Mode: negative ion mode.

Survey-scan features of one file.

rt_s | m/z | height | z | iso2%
280 | 102.952 | 2.5e1 | - | -
280 | 619.114 | 2.1e1 | - | -
280 | 103.927 | 1.4e1 | - | -
281 | 117.934 | 9.1e0 | - | -
281 | 623.171 | 1.4e1 | - | -
281 | 162.987 | 1.2e1 | - | -
281 | 656.221 | 9.3e0 | - | -
281 | 812.294 | 9.1e0 | - | -
281 | 161.044 | 5.3e0 | - | -
283 | 717.281 | 7.0e1 | - | -
283 | 518.088 | 1.8e1 | - | -
283 | 419.136 | 3.3e1 | - | -
283 | 575.133 | 1.1e1 | - | -
283 | 760.244 | 8.7e0 | - | -
284 | 511.198 | 1.4e1 | - | -
284 | 510.202 | 3.3e1 | - | -
284 | 765.126 | 1.2e1 | - | -
284 | 100.938 | 9.6e0 | - | -
285 | 369.032 | 4.1e1 | - | -
285 | 101.026 | 2.0e1 | - | -
285 | 102.952 | 2.5e1 | - | -
285 | 433.202 | 1.1e1 | - | -
286 | 235.105 | 4.2e1 | - | -
287 | 718.268 | 2.3e1 | - | -
287 | 178.980 | 7.5e0 | - | -
287 | 557.260 | 6.1e0 | - | -
287 | 207.017 | 3.0e1 | - | -
287 | 474.155 | 2.5e1 | - | -
287 | 359.164 | 1.4e1 | - | -
288 | 578.167 | 2.3e1 | - | -
288 | 632.096 | 4.2e1 | - | -
288 | 595.208 | 3.3e1 | - | -
289 | 562.077 | 4.6e1 | - | -
289 | 907.323 | 2.6e1 | - | -
289 | 206.981 | 1.4e1 | - | -
289 | 162.987 | 1.4e1 | - | -
289 | 814.290 | 6.1e0 | - | -
289 | 823.300 | 5.3e0 | - | -
289 | 193.054 | 6.7e1 | - | -
289 | 387.173 | 5.1e1 | - | -
289 | 602.112 | 2.5e1 | - | -
289 | 795.286 | 6.1e0 | - | -
290 | 665.175 | 4.2e1 | 1 | -
290 | 1375.357 | 4.1e1 | 1 | -
290 | 195.073 | 3.1e1 | - | -
290 | 591.193 | 3.0e1 | - | -
290 | 431.207 | 1.3e1 | - | -
290 | 345.111 | 3.5e1 | - | -
291 | 145.935 | 6.1e0 | - | -
291 | 665.672 | 3.0e1 | - | -
291 | 117.934 | 1.2e1 | - | -
292 | 965.328 | 3.4e1 | - | -
292 | 446.064 | 1.9e1 | - | -
292 | 981.338 | 1.8e1 | - | -
293 | 199.103 | 4.5e1 | - | -
293 | 183.019 | 1.7e1 | - | -
294 | 1155.084 | 1.6e1 | - | -
294 | 743.125 | 5.2e1 | - | -
294 | 1127.075 | 5.1e1 | - | -
294 | 437.006 | 4.4e1 | - | -
294 | 477.075 | 3.6e1 | - | -
294 | 150.033 | 2.8e1 | - | -
294 | 585.120 | 2.5e1 | - | -
294 | 194.061 | 1.8e1 | - | -
294 | 480.995 | 1.7e1 | - | -
295 | 207.034 | 6.3e1 | - | -
295 | 1076.159 | 6.2e1 | - | -
295 | 747.201 | 6.2e1 | - | -
295 | 712.141 | 5.1e1 | - | -
295 | 747.055 | 4.9e1 | - | -
295 | 699.123 | 4.8e1 | - | -
295 | 780.052 | 4.7e1 | - | -
295 | 716.041 | 4.7e1 | - | -
295 | 764.058 | 4.7e1 | 1 | -
295 | 135.047 | 2.7e1 | - | -
295 | 355.068 | 2.6e1 | - | -
295 | 507.051 | 2.6e1 | - | -
295 | 1804.251 | 2.1e1 | - | -
295 | 147.012 | 1.4e1 | - | -
295 | 357.142 | 5.9e1 | - | -
295 | 1094.131 | 4.8e1 | - | -
295 | 342.120 | 4.5e1 | - | -
295 | 1355.297 | 3.7e1 | - | -
295 | 697.150 | 3.2e1 | - | -
295 | 203.075 | 2.8e1 | - | -
295 | 116.012 | 2.6e1 | - | -
295 | 778.077 | 2.6e1 | - | -
295 | 549.136 | 2.4e1 | - | -
295 | 115.923 | 2.1e1 | - | -
295 | 579.143 | 1.9e1 | - | -
295 | 324.048 | 1.2e1 | - | -
295 | 1131.086 | 1.1e1 | - | -
295 | 667.152 | 1.1e1 | - | -
296 | 718.094 | 5.6e1 | - | -
296 | 749.070 | 5.6e1 | - | -
296 | 463.145 | 4.0e1 | - | -
296 | 463.941 | 3.4e1 | - | -
296 | 394.008 | 1.7e1 | - | -
297 | 455.043 | 5.7e1 | - | -
297 | 917.243 | 3.1e1 | - | -
